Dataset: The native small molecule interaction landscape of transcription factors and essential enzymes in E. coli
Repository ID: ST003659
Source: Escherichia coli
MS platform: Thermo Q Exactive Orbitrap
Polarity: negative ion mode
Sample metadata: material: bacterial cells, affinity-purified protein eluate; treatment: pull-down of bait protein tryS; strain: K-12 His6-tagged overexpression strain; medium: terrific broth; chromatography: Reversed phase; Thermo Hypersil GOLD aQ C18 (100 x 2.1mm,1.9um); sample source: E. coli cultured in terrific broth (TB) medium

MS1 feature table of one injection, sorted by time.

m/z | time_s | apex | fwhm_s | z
246.106 | 499 | 5.2e4 | 15 | -
557.369 | 500 | 1.4e5 | 5 | -
167.037 | 500 | 1.3e5 | 5 | -
132.866 | 500 | 7.2e4 | 62 | -
243.051 | 500 | 7.0e4 | 86 | -
215.128 | 500 | 6.2e4 | 132 | -
523.472 | 503 | 1.0e5 | 6 | -
297.170 | 503 | 7.9e4 | 29 | -
271.154 | 503 | 7.3e4 | 29 | -
397.186 | 503 | 6.5e4 | 17 | -
285.171 | 503 | 5.6e4 | 48 | -
721.444 | 504 | 1.4e5 | 5 | -
346.286 | 504 | 6.5e4 | 18 | -
343.303 | 506 | 1.3e5 | 33 | -
355.140 | 506 | 6.2e4 | 33 | -
151.075 | 507 | 8.4e4 | 77 | -
122.023 | 509 | 9.1e4 | 444 | -
392.236 | 510 | 1.1e5 | 40 | -
339.145 | 510 | 8.7e4 | 29 | -
167.034 | 510 | 7.7e4 | 9 | -
246.106 | 511 | 6.8e4 | 7 | -
244.997 | 514 | 9.1e4 | 12 | -
161.912 | 515 | 1.4e5 | 10 | -
357.319 | 515 | 1.4e5 | 34 | -
467.250 | 515 | 1.3e5 | 27 | -
168.019 | 515 | 1.1e5 | 44 | -
359.298 | 515 | 1.1e5 | 36 | -
144.054 | 515 | 1.1e5 | 14 | -
194.905 | 515 | 1.0e5 | 5 | -
431.228 | 515 | 1.0e5 | 23 | -
198.113 | 515 | 9.8e4 | 28 | -
327.108 | 515 | 9.5e4 | 10 | -
662.476 | 515 | 9.4e4 | 6 | -
271.155 | 515 | 9.0e4 | 7 | -
375.166 | 515 | 9.0e4 | 14 | -
413.217 | 515 | 8.2e4 | 35 | -
427.210 | 515 | 7.7e4 | 13 | -
155.001 | 516 | 1.3e5 | 29 | -
341.124 | 516 | 9.6e4 | 20 | -
185.100 | 516 | 8.9e4 | 9 | -
313.078 | 516 | 7.4e4 | 10 | -
216.087 | 517 | 8.7e4 | 20 | -
136.039 | 517 | 8.5e4 | 8 | -
374.272 | 520 | 1.3e5 | 19 | -
358.277 | 520 | 1.1e5 | 22 | -
525.218 | 522 | 1.4e5 | 30 | -
421.281 | 522 | 1.2e5 | 36 | -
648.418 | 522 | 1.2e5 | 19 | -
361.186 | 522 | 1.0e5 | 10 | -
200.055 | 522 | 9.7e4 | 9 | -
389.182 | 524 | 9.7e4 | 33 | -
141.091 | 524 | 8.3e4 | 84 | -
201.039 | 524 | 8.0e4 | 12 | -
395.388 | 525 | 1.4e5 | 8 | -
401.254 | 525 | 1.2e5 | 37 | -
299.186 | 525 | 1.2e5 | 46 | -
369.192 | 525 | 9.5e4 | 9 | -
319.139 | 525 | 8.3e4 | 10 | -
151.987 | 527 | 1.1e5 | 27 | -
141.054 | 528 | 1.4e5 | 33 | -
401.291 | 528 | 1.3e5 | 43 | -
641.572 | 529 | 1.3e5 | 21 | -
315.181 | 529 | 1.3e5 | 52 | -
535.312 | 529 | 1.3e5 | 50 | -
198.113 | 529 | 1.2e5 | 46 | -
325.129 | 529 | 1.2e5 | 37 | -
139.039 | 529 | 1.2e5 | 37 | -
355.140 | 529 | 1.2e5 | 8 | -
170.995 | 529 | 1.1e5 | 40 | -
246.106 | 529 | 1.1e5 | 21 | -
169.016 | 529 | 1.0e5 | 36 | -
169.069 | 529 | 1.0e5 | 9 | -
189.076 | 529 | 8.9e4 | 26 | -
461.258 | 531 | 1.2e5 | 50 | -
196.060 | 531 | 1.1e5 | 21 | -
502.231 | 531 | 1.1e5 | 25 | -
271.154 | 531 | 1.1e5 | 10 | -
244.118 | 531 | 9.9e4 | 21 | -
195.102 | 532 | 1.2e5 | 58 | -
374.272 | 532 | 1.1e5 | 16 | -
212.056 | 532 | 9.2e4 | 16 | -
451.548 | 532 | 8.9e4 | 8 | -
401.181 | 535 | 1.2e5 | 24 | -
349.241 | 535 | 1.2e5 | 8 | -
539.290 | 535 | 1.0e5 | 7 | -
244.985 | 536 | 1.3e5 | 34 | -
509.242 | 536 | 1.3e5 | 22 | -
611.309 | 536 | 1.3e5 | 14 | -
575.248 | 536 | 1.1e5 | 9 | -
152.985 | 536 | 1.0e5 | 41 | -
409.261 | 536 | 9.4e4 | 7 | -
333.155 | 538 | 1.1e5 | 42 | -
257.066 | 538 | 1.1e5 | 19 | -
201.039 | 538 | 1.1e5 | 14 | -
715.592 | 540 | 1.1e5 | 8 | -
451.038 | 542 | 1.2e5 | 13 | -
165.054 | 542 | 1.2e5 | 39 | -
227.165 | 542 | 1.2e5 | 32 | -
135.893 | 542 | 1.2e5 | 12 | -
172.097 | 542 | 1.1e5 | 10 | -
